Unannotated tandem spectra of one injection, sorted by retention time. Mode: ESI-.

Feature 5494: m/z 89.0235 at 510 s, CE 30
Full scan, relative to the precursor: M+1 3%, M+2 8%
+++ (>40%): 89.024
+ (<10%): 71.013; 87.008

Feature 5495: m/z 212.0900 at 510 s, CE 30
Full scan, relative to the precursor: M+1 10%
+++ (>40%): 130.087

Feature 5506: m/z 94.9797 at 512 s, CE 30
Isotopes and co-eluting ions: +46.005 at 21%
+++ (>40%): 76.969; 94.980

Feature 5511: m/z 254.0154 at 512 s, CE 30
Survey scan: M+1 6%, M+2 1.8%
+++ (>40%): 61.987

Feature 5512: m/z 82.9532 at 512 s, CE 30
+++ (>40%): 82.953
+ (<10%): 66.958

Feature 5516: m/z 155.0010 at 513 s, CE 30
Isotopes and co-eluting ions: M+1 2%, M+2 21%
+++ (>40%): 59.013

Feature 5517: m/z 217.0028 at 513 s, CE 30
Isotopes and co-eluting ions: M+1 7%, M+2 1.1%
+++ (>40%): 59.013; 174.992
++ (10-40%): 217.003

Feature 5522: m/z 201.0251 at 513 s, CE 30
+++ (>40%): 59.013
++ (10-40%): 157.035; 201.025

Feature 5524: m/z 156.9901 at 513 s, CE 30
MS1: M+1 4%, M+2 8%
+++ (>40%): 59.013
+ (<10%): 112.922

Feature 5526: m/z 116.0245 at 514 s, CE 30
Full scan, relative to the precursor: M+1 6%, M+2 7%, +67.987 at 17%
+++ (>40%): 116.025
++ (10-40%): 89.014
+ (<10%): 65.013; 74.024

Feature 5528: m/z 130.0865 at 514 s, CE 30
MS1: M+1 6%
+++ (>40%): 130.087
+ (<10%): 129.990

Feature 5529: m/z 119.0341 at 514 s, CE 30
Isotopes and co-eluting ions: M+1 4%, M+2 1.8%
+++ (>40%): 61.987; 94.029
++ (10-40%): 79.956; 92.074; 93.976

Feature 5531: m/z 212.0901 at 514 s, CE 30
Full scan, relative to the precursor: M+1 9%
+++ (>40%): 130.087

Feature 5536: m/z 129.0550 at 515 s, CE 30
+++ (>40%): 57.034; 67.018; 83.049; 129.055
++ (10-40%): 56.075; 59.013; 111.044

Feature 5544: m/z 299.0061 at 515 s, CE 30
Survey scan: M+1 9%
+++ (>40%): 217.003
++ (10-40%): 59.013; 174.992

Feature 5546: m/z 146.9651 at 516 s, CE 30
+++ (>40%): 61.987

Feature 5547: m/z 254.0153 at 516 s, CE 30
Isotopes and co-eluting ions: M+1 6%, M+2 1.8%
+++ (>40%): 61.987

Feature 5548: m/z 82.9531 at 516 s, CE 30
+++ (>40%): 82.953
+ (<10%): 66.958

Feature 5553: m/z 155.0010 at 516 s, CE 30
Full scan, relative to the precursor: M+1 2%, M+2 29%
+++ (>40%): 59.013

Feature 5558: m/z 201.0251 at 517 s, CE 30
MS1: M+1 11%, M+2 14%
+++ (>40%): 59.013
++ (10-40%): 157.035; 201.025

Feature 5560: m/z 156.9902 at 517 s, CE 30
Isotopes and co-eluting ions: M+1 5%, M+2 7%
+++ (>40%): 59.013
+ (<10%): 112.922

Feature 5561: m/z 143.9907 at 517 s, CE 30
+++ (>40%): 61.987
+ (<10%): 71.013; 74.024; 125.990; 141.986

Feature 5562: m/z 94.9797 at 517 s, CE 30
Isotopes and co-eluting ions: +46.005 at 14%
+++ (>40%): 76.969; 94.980

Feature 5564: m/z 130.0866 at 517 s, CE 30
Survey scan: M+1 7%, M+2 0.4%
+++ (>40%): 130.087
+ (<10%): 129.990

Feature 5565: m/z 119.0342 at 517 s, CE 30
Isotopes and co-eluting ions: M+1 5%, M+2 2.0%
+++ (>40%): 61.987
++ (10-40%): 79.956; 85.891; 94.029; 95.129

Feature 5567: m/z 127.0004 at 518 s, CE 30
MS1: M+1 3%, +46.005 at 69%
+++ (>40%): 59.013
+ (<10%): 50.007; 108.130; 127.003

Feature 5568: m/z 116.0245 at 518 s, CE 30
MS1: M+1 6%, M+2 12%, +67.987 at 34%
+++ (>40%): 116.025
++ (10-40%): 89.014
+ (<10%): 65.013; 74.024

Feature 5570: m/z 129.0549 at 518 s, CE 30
+++ (>40%): 57.033; 59.013; 129.055
++ (10-40%): 52.988; 67.018; 67.031; 85.029; 85.065

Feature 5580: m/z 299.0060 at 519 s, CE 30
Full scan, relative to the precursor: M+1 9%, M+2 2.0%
+++ (>40%): 217.003
++ (10-40%): 59.013; 174.992

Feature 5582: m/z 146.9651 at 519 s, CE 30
+++ (>40%): 61.987

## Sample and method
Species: Mus musculus
Instrument: Thermo Q Exactive HF-X Orbitrap
Run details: method: HILIC negative mode; extract: acetonitrile/methanol/water 4/4/2; material: Liver; genotype: hepatic Pptc7 knockout; treatment: fasting 18 h; chromatography: HILIC; Merck ZIC-HILIC (2.1x100 mm, 3.5 μm)
Project: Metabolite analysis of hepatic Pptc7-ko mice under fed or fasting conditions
